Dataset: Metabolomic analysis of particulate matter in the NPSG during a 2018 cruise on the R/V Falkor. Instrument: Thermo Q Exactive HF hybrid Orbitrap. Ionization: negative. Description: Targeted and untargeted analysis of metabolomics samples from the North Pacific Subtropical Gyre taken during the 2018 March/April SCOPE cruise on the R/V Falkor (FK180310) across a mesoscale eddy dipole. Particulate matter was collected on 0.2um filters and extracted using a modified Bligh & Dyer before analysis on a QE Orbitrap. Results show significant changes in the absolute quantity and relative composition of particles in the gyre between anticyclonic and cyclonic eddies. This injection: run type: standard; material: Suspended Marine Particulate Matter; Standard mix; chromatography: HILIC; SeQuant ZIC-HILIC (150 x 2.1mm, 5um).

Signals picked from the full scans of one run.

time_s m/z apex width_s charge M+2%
190 110.035 2.4e5 11 - -
190 190.073 9.1e4 5 - -
190 275.150 7.7e4 8 - -
191 290.075 2.4e5 16 - -
191 105.935 1.2e5 36 - -
191 227.129 1.0e5 5 - -
191 146.024 8.4e4 7 - -
192 148.051 4.6e5 24 - -
192 66.009 4.0e5 9 - -
192 95.024 2.7e5 6 - -
192 99.019 2.5e5 18 - -
192 186.078 2.4e5 10 - -
192 111.019 1.9e5 7 - -
192 108.019 1.9e5 19 - -
192 144.056 1.7e5 21 - -
192 93.008 1.7e5 14 - -
192 69.008 1.7e5 10 - -
192 146.035 1.4e5 7 - -
192 149.046 1.4e5 22 - -
192 135.067 1.4e5 9 - -
192 165.077 1.0e5 5 - -
193 121.051 5.2e5 7 - -
193 68.013 5.2e5 10 - -
193 171.067 4.8e5 5 - -
193 61.002 4.3e5 7 - -
193 250.095 4.3e5 19 - -
193 157.051 4.2e5 4 - -
193 118.040 4.0e5 6 - -
193 123.055 3.9e5 20 - -
193 150.066 3.9e5 14 - -
193 136.051 3.8e5 6 - -
193 163.062 3.6e5 6 - -
193 124.051 3.6e5 11 - -
193 107.024 3.2e5 8 - -
193 133.051 3.2e5 11 - -
193 177.077 2.9e5 14 - -
193 159.067 2.9e5 6 - -
193 122.035 2.5e5 7 - -
193 162.066 2.2e5 6 - -
193 96.055 1.8e5 6 - -
193 172.062 1.8e5 4 - -
193 108.056 1.6e5 17 - -
193 198.078 1.5e5 25 - -
193 135.055 1.5e5 8 - -
193 97.040 1.2e5 13 - -
193 116.024 1.1e5 7 - -
193 90.009 9.7e4 7 - -
193 119.060 7.7e4 8 - -
194 347.171 1.3e5 61 - -
195 185.154 1.5e5 20 - -
195 117.928 9.3e4 16 - -
195 199.097 7.8e4 7 - -
197 92.024 4.6e5 15 - -
197 60.869 4.5e5 7 - -
197 146.071 2.8e5 20 - -
197 61.009 2.3e5 29 - -
197 60.974 2.0e5 39 - -
197 183.066 7.4e4 6 - -
198 60.957 2.6e5 46 - -
198 227.352 2.0e5 23 - -
198 315.145 9.9e4 13 - -
198 331.176 7.9e4 5 - -
199 257.103 1.3e5 10 - -
199 60.978 1.2e5 9 - -
199 111.044 8.4e4 8 - -
199 200.173 7.0e4 10 - -
200 60.974 1.0e5 8 - -
201 201.113 9.4e4 15 - -
202 375.203 1.1e5 7 - -
202 227.129 8.8e4 12 - -
203 239.140 1.2e5 8 - -
203 117.091 1.1e5 35 - -
203 229.108 1.1e5 13 - -
204 117.055 5.0e5 33 - -
204 241.108 1.1e5 20 - -
204 77.968 1.0e5 19 - -
204 185.154 8.6e4 7 - -
204 405.214 6.5e4 6 - -
205 336.327 2.0e5 8 - -
205 391.198 1.0e5 22 - -
206 227.201 1.2e5 17 - -
206 290.039 8.1e4 6 - -
207 95.979 4.2e5 569 - -
207 66.009 2.0e5 12 - -
207 125.899 7.6e4 13 - -
208 61.018 1.9e5 7 - -
208 95.024 1.7e5 12 - -
210 60.870 4.9e5 18 - -
210 291.145 1.9e5 17 - -
210 257.103 1.3e5 42 - -
211 61.036 2.2e5 51 - -
211 119.034 1.2e5 7 - -
211 214.081 6.0e4 9 - -
212 61.002 4.7e5 6 - -
212 61.027 2.4e5 18 - -
212 60.979 1.7e5 12 - -
212 263.114 8.1e4 8 - -
213 314.934 1.4e5 13 - -
214 113.060 2.0e5 28 - -
215 118.040 2.7e5 12 - -
215 141.971 1.8e5 17 - -
215 136.990 1.6e5 16 - -
215 141.967 1.3e5 18 - -
215 307.140 9.7e4 5 - -
216 85.998 1.6e5 141 - -
216 141.055 1.1e5 10 - -
217 61.007 1.4e5 6 - -
217 61.037 1.2e5 5 - -
217 121.040 1.2e5 11 - -
217 96.008 9.5e4 7 - -
218 65.013 5.1e5 5 - -
218 133.051 3.2e5 8 - -
218 111.055 2.8e5 6 - -
218 122.035 2.7e5 24 - -
218 233.103 1.5e5 65 - -
218 149.046 1.4e5 8 - -
218 96.055 1.4e5 13 - -
218 93.008 1.2e5 14 - -
218 213.089 1.2e5 7 - -
218 185.045 2.5e5 15 - -
218 273.098 1.0e5 9 - -
219 191.093 9.6e4 11 - -
220 136.076 1.3e5 22 - -
220 239.140 1.0e5 10 - -
221 180.957 1.1e5 21 - -
221 229.108 8.4e4 6 - -
221 117.928 7.9e4 8 - -
222 61.002 4.5e5 8 - -
222 199.097 7.7e4 9 - -
223 123.044 8.7e4 8 - -
224 317.161 1.8e5 23 - -
224 125.035 1.7e5 11 - -
224 121.028 1.5e5 44 - -
224 347.171 1.3e5 28 - -
224 96.984 9.4e4 21 - -
224 152.046 8.4e4 10 - -
225 117.091 1.0e5 21 - -
225 131.070 7.6e4 5 - -
226 135.970 2.8e5 26 - -
226 227.352 2.0e5 5 - -
226 60.974 1.3e5 16 - -
227 61.027 2.6e5 16 - -
227 61.009 1.7e5 21 - -
227 84.008 1.4e5 90 - -
227 243.087 1.2e5 4 - -
228 78.918 4.2e5 26 - -
228 115.039 3.3e5 12 - -
228 315.145 8.2e4 5 - -
228 173.045 3.9e5 295 - -
228 61.010 1.9e5 11 - -
228 562.874 1.3e5 22 - -
228 80.011 1.0e5 14 - -
229 80.916 4.7e5 31 - -
229 130.040 4.7e5 7 - -
229 121.051 4.4e5 8 - -
229 171.067 4.0e5 8 - -
229 157.051 3.7e5 12 - -
229 131.035 3.6e5 13 - -
229 144.056 2.0e5 14 - -
229 198.078 1.8e5 32 - -
229 172.062 1.1e5 24 - -
229 158.007 8.4e4 9 - -
229 154.086 6.6e4 9 - -
230 105.045 4.7e5 11 - -
230 120.056 4.6e5 14 - -
230 157.015 9.6e4 25 - -
231 187.061 1.6e5 9 - -
231 136.034 1.3e5 11 - -
232 146.071 1.6e5 11 - -
232 391.198 1.0e5 14 - -
233 60.870 3.8e5 6 - -
233 118.040 3.5e5 11 - -
233 60.957 2.3e5 8 - -
233 95.024 2.2e5 8 - -
233 96.056 1.9e5 19 - -
233 121.040 1.7e5 11 - -
233 170.996 9.3e4 13 - -
234 306.070 3.4e5 22 - -
234 129.091 1.5e5 46 - -
234 273.098 1.1e5 8 - -
234 136.991 6.6e4 6 - -
235 60.979 1.4e5 9 - -
235 165.077 8.9e4 10 - -
236 288.072 9.1e4 15 - -
236 111.044 9.1e4 17 - -
237 92.024 4.8e5 22 - -
237 138.066 3.0e5 6 - -
237 66.009 2.6e5 19 - -
237 135.043 1.7e5 21 - -
237 99.019 1.5e5 30 - -
237 408.066 1.3e5 13 - -
237 137.035 1.3e5 6 - -
237 89.023 1.0e5 4 - -
237 146.035 9.7e4 11 - -
237 129.055 3.5e5 122 - -
237 155.999 1.3e5 55 - -
237 185.154 1.2e5 33 - -
237 329.085 9.6e4 9 - -
238 266.090 4.0e5 23 - -
238 96.984 9.9e4 9 - -
